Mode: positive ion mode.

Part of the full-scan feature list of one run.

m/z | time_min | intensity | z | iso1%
716.722 | 16.60 | 1.3e1 | - | -
556.560 | 16.61 | 1.9e1 | - | -
649.641 | 16.61 | 1.6e1 | - | -
549.529 | 16.61 | 1.5e1 | - | -
484.489 | 16.61 | 1.3e1 | - | -
601.540 | 16.61 | 1.2e1 | - | -
536.514 | 16.62 | 3.3e1 | - | -
662.660 | 16.62 | 2.8e1 | - | -
539.547 | 16.62 | 1.6e1 | - | -
217.110 | 16.62 | 1.6e1 | - | -
594.593 | 16.62 | 4.9e1 | 1 | 48
596.615 | 16.62 | 4.4e1 | - | -
633.619 | 16.62 | 1.8e1 | - | -
102.089 | 16.62 | 1.6e1 | - | -
257.138 | 16.62 | 1.4e1 | - | -
616.586 | 16.63 | 3.7e1 | - | -
524.515 | 16.63 | 3.2e1 | - | -
673.895 | 16.63 | 1.1e1 | - | -
158.967 | 16.64 | 4.1e1 | - | -
638.667 | 16.64 | 2.4e1 | - | -
355.273 | 16.64 | 2.4e1 | - | -
383.287 | 16.64 | 2.0e1 | - | -
688.679 | 16.64 | 2.0e1 | - | -
702.673 | 16.64 | 1.8e1 | - | -
589.557 | 16.64 | 1.5e1 | - | -
575.397 | 16.64 | 1.3e1 | - | -
523.508 | 16.64 | 1.2e1 | - | -
113.963 | 16.64 | 1.1e1 | - | -
554.566 | 16.65 | 3.7e1 | - | -
622.622 | 16.65 | 3.1e1 | - | -
471.323 | 16.65 | 2.3e1 | - | -
565.557 | 16.65 | 2.2e1 | - | -
568.585 | 16.66 | 4.3e1 | - | -
650.670 | 16.66 | 2.9e1 | - | -
355.281 | 16.66 | 1.9e1 | - | -
821.532 | 16.66 | 1.9e1 | - | -
572.530 | 16.66 | 1.3e1 | - | -
197.978 | 16.66 | 1.2e1 | - | -
542.562 | 16.66 | 1.1e1 | - | -
170.099 | 16.66 | 1.1e1 | - | -
590.568 | 16.67 | 4.4e1 | - | -
664.667 | 16.67 | 2.5e1 | - | -
605.590 | 16.67 | 2.4e1 | - | -
184.986 | 16.67 | 2.4e1 | - | -
113.967 | 16.67 | 2.1e1 | - | -
579.569 | 16.67 | 2.1e1 | - | -
640.213 | 16.67 | 2.1e1 | - | -
338.342 | 16.67 | 2.0e1 | - | -
304.974 | 16.67 | 2.0e1 | - | -
430.905 | 16.67 | 1.9e1 | - | -
678.673 | 16.67 | 1.8e1 | - | -
143.963 | 16.67 | 1.5e1 | - | -
690.689 | 16.67 | 1.4e1 | - | -
257.131 | 16.67 | 1.0e1 | - | -
548.523 | 16.68 | 3.4e1 | - | -
602.571 | 16.68 | 2.3e1 | - | -
649.653 | 16.68 | 1.3e1 | - | -
617.139 | 16.68 | 2.7e1 | - | -
506.470 | 16.68 | 1.4e1 | - | -
525.523 | 16.68 | 1.0e1 | - | -
279.159 | 16.69 | 4.3e1 | - | -
436.341 | 16.69 | 3.6e1 | - | -
618.585 | 16.69 | 3.5e1 | - | -
485.348 | 16.69 | 2.0e1 | - | -
422.334 | 16.69 | 1.3e1 | - | -
616.145 | 16.70 | 3.8e1 | - | -
102.129 | 16.70 | 3.0e1 | - | -
429.251 | 16.70 | 3.0e1 | - | -
338.347 | 16.70 | 1.8e1 | - | -
666.809 | 16.70 | 9.1e0 | - | -
638.220 | 16.71 | 4.4e1 | - | -
784.594 | 16.71 | 3.1e1 | - | -
487.371 | 16.71 | 2.3e1 | - | -
676.674 | 16.71 | 2.1e1 | - | -
575.549 | 16.71 | 1.3e1 | - | -
783.580 | 16.72 | 4.5e1 | - | -
639.209 | 16.72 | 3.1e1 | - | -
215.127 | 16.72 | 3.1e1 | - | -
146.980 | 16.72 | 2.9e1 | - | -
628.590 | 16.72 | 1.9e1 | - | -
706.733 | 16.72 | 9.1e0 | - | -
140.996 | 16.72 | 9.1e0 | - | -
626.206 | 16.73 | 4.5e1 | 1 | 61
182.987 | 16.73 | 3.3e1 | - | -
640.218 | 16.73 | 2.7e1 | - | -
595.605 | 16.73 | 2.6e1 | - | -
399.303 | 16.73 | 2.6e1 | - | -
618.138 | 16.73 | 2.0e1 | - | -
652.664 | 16.73 | 2.0e1 | - | -
575.409 | 16.73 | 1.4e1 | - | -
663.671 | 16.73 | 1.3e1 | - | -
584.593 | 16.73 | 1.2e1 | - | -
731.734 | 16.73 | 1.1e1 | - | -
566.569 | 16.73 | 4.8e1 | - | -
639.223 | 16.73 | 2.9e1 | - | -
688.694 | 16.73 | 1.6e1 | - | -
582.600 | 16.74 | 3.8e1 | - | -
524.519 | 16.74 | 2.8e1 | - | -
508.493 | 16.74 | 2.1e1 | - | -
577.548 | 16.74 | 1.8e1 | - | -
635.633 | 16.74 | 1.7e1 | - | -
647.633 | 16.74 | 1.7e1 | - | -
515.352 | 16.74 | 1.5e1 | - | -
684.631 | 16.74 | 1.3e1 | - | -
564.544 | 16.75 | 3.7e1 | - | -
540.556 | 16.75 | 2.9e1 | - | -
549.520 | 16.75 | 1.9e1 | - | -
539.530 | 16.75 | 1.7e1 | - | -
537.531 | 16.75 | 1.3e1 | - | -
568.574 | 16.76 | 4.0e1 | - | -
550.540 | 16.76 | 3.6e1 | 1 | 36
399.311 | 16.76 | 2.7e1 | - | -
560.508 | 16.76 | 2.6e1 | - | -
534.501 | 16.76 | 2.3e1 | - | -
621.621 | 16.76 | 2.1e1 | - | -
556.583 | 16.76 | 1.8e1 | - | -
217.107 | 16.76 | 1.6e1 | - | -
716.706 | 16.76 | 1.3e1 | - | -
651.672 | 16.76 | 1.1e1 | - | -
343.981 | 16.76 | 1.0e1 | - | -
102.128 | 16.77 | 2.4e1 | - | -
572.512 | 16.77 | 2.0e1 | - | -
124.087 | 16.77 | 1.3e1 | - | -
338.339 | 16.78 | 2.0e1 | - | -
680.733 | 16.78 | 1.7e1 | - | -
625.634 | 16.78 | 1.1e1 | - | -
331.209 | 16.78 | 1.1e1 | - | -
105.958 | 16.78 | 9.1e0 | - | -
469.931 | 16.79 | 2.5e1 | - | -
567.566 | 16.79 | 2.4e1 | - | -
593.585 | 16.79 | 2.4e1 | - | -
644.614 | 16.79 | 2.3e1 | - | -
614.566 | 16.79 | 2.1e1 | - | -
494.469 | 16.79 | 1.7e1 | - | -
672.640 | 16.79 | 1.7e1 | - | -
647.454 | 16.79 | 1.2e1 | - | -
626.558 | 16.79 | 1.1e1 | - | -
673.898 | 16.79 | 1.1e1 | - | -
632.618 | 16.79 | 3.7e1 | - | -
610.624 | 16.79 | 2.9e1 | - | -
540.545 | 16.79 | 2.7e1 | - | -
110.017 | 16.79 | 2.0e1 | - | -
563.532 | 16.79 | 1.7e1 | - | -
688.677 | 16.79 | 1.7e1 | - | -
575.538 | 16.79 | 1.5e1 | - | -
821.559 | 16.79 | 1.3e1 | - | -
691.673 | 16.79 | 9.1e0 | - | -
604.583 | 16.80 | 3.7e1 | - | -
471.327 | 16.80 | 2.7e1 | - | -
574.524 | 16.80 | 2.5e1 | - | -
589.549 | 16.80 | 1.6e1 | - | -
498.892 | 16.80 | 1.4e1 | - | -
532.472 | 16.80 | 1.2e1 | - | -
149.928 | 16.80 | 1.1e1 | - | -
553.557 | 16.81 | 2.6e1 | - | -
487.357 | 16.81 | 2.4e1 | - | -
672.653 | 16.81 | 2.3e1 | - | -
692.717 | 16.81 | 1.8e1 | - | -
429.249 | 16.81 | 1.7e1 | - | -
453.779 | 16.81 | 1.5e1 | - | -
665.684 | 16.81 | 1.4e1 | - | -
170.100 | 16.81 | 1.4e1 | - | -
442.309 | 16.81 | 1.3e1 | - | -
479.326 | 16.81 | 1.2e1 | - | -
638.211 | 16.81 | 1.2e1 | - | -
185.114 | 16.81 | 1.0e1 | - | -
603.411 | 16.81 | 1.0e1 | - | -
130.158 | 16.81 | 9.1e0 | - | -
650.655 | 16.82 | 2.9e1 | - | -
526.541 | 16.82 | 2.7e1 | - | -
609.620 | 16.82 | 2.5e1 | - | -
103.957 | 16.82 | 2.0e1 | - | -
698.653 | 16.82 | 1.9e1 | - | -
597.615 | 16.82 | 1.8e1 | - | -
702.702 | 16.82 | 1.7e1 | - | -
626.667 | 16.82 | 1.2e1 | - | -
521.490 | 16.82 | 1.2e1 | - | -
486.504 | 16.82 | 1.0e1 | - | -
562.542 | 16.83 | 2.9e1 | 1 | 46
602.566 | 16.83 | 2.9e1 | - | -
546.500 | 16.83 | 1.8e1 | - | -
676.684 | 16.83 | 1.8e1 | - | -
139.992 | 16.83 | 1.5e1 | - | -
257.135 | 16.83 | 1.4e1 | - | -
675.674 | 16.83 | 1.1e1 | - | -
185.114 | 16.83 | 1.0e1 | - | -
147.939 | 16.83 | 1.0e1 | - | -
604.577 | 16.84 | 3.8e1 | - | -
616.578 | 16.84 | 2.8e1 | - | -
304.979 | 16.84 | 2.2e1 | - | -
556.574 | 16.84 | 1.8e1 | - | -
523.499 | 16.84 | 1.6e1 | - | -
569.585 | 16.84 | 1.6e1 | - | -
560.518 | 16.84 | 2.6e1 | - | -
635.637 | 16.84 | 2.3e1 | - | -
558.506 | 16.84 | 2.0e1 | - | -
567.579 | 16.84 | 1.9e1 | - | -
186.149 | 16.84 | 1.7e1 | - | -
728.700 | 16.84 | 1.1e1 | - | -
326.879 | 16.84 | 1.0e1 | - | -
